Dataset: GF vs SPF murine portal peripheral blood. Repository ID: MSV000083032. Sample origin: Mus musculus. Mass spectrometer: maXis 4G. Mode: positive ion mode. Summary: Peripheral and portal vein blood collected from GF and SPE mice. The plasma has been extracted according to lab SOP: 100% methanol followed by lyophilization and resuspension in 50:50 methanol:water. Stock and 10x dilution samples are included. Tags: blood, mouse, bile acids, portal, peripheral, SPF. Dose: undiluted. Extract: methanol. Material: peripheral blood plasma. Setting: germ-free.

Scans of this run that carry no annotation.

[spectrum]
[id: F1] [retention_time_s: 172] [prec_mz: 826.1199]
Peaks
144.0830|0.04
146.0615|0.11
188.0709|0.39
205.0966|0.34
206.0971|0.03
227.0794|0.04
267.9435|0.03
331.9505|0.05
415.9690|0.05
455.9862|0.03
540.0057|0.03
622.0288|1.00
623.0294|0.17
624.0280|0.05

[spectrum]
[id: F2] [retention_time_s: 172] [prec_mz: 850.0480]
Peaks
188.0716|0.26
205.0965|0.22
236.9962|0.07
246.9233|0.14
300.9956|0.07
408.0374|0.08
438.9967|0.07
545.0957|0.08
578.0845|0.07
587.0649|0.07
644.0243|0.07
808.0051|1.00
809.0028|0.13
850.0416|0.12

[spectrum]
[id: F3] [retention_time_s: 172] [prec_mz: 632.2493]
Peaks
144.0804|0.19
146.0619|0.41
188.0723|0.42
204.0389|0.15
205.1014|0.51
234.0472|0.16
243.0432|0.38
279.0634|0.35
361.9621|0.16
402.1080|0.18
432.1673|0.20
447.1320|1.00
448.1370|0.22
602.0624|0.16

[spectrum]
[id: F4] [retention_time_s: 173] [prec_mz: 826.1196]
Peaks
146.0599|0.10
159.0899|0.03
188.0710|0.38
189.0766|0.05
205.0978|0.27
206.1001|0.04
227.0751|0.05
290.9246|0.03
351.9576|0.04
393.9734|0.03
476.0044|0.03
540.0067|0.06
622.0293|1.00
623.0272|0.17

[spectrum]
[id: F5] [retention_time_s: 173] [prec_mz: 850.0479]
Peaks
188.0733|0.14
205.0980|0.32
227.0806|0.12
230.9150|0.07
243.9420|0.08
299.9211|0.07
308.0086|0.08
319.9347|0.07
366.1990|0.08
495.9289|0.07
675.9772|0.09
808.0023|1.00
808.9764|0.09
850.0411|0.13

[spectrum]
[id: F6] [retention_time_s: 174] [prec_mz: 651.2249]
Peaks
146.0600|0.25
174.0293|0.20
188.0429|0.14
188.0721|0.17
205.0974|0.60
229.1179|0.17
232.0325|0.20
261.0541|0.22
321.9034|0.14
402.1211|0.20
406.1229|0.16
447.1374|1.00
448.1291|0.29
607.1198|0.20

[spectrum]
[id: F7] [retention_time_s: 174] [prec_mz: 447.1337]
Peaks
132.0791|0.39
156.0108|0.51
184.0083|0.23
188.0719|1.00
192.1087|0.23
201.9993|0.24
205.0983|0.47
247.1303|0.25
261.0511|0.65
279.0681|0.35
316.1321|0.25
343.1768|0.24
356.9732|0.29
393.8331|0.21

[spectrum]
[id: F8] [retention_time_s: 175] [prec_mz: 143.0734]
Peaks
83.0240|0.01
85.0309|0.01
97.9670|0.01
107.9533|0.01
115.0553|0.24
116.0598|0.05
117.0690|0.07
127.0554|0.01
128.0512|0.01
134.0660|0.01
140.0522|0.01
140.9385|0.01
141.0579|0.01
143.0737|1.00

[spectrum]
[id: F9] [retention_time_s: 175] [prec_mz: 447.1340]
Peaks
146.0609|0.48
188.0720|1.00
189.0752|0.20
192.0359|0.31
205.0984|0.78
206.0968|0.29
243.0428|0.21
251.1603|0.16
261.0540|0.34
279.0579|0.14
302.7207|0.15
306.9526|0.12
387.0955|0.17
447.1312|0.45

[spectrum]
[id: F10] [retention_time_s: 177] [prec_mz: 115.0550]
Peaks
86.0739|0.09
90.9507|0.13
91.0046|0.11
92.0804|0.08
97.0654|0.15
98.0600|0.07
115.0550|1.00

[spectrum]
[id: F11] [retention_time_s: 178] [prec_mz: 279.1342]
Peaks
86.0643|0.19
111.0814|0.08
120.0835|0.59
122.0745|0.08
123.0768|0.16
131.0364|0.08
132.0677|1.00
133.0681|0.09
171.0312|0.09
177.1024|0.10
190.0297|0.08
208.9894|0.10
213.0305|0.13
279.1330|0.52

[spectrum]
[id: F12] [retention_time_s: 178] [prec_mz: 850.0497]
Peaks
189.0738|0.08
205.0991|0.08
227.0787|0.16
246.9227|0.09
389.0835|0.07
431.5006|0.06
530.5757|0.06
539.1002|0.06
540.1411|0.06
543.9594|0.11
549.1955|0.06
563.9600|0.07
808.0074|1.00
808.9946|0.07
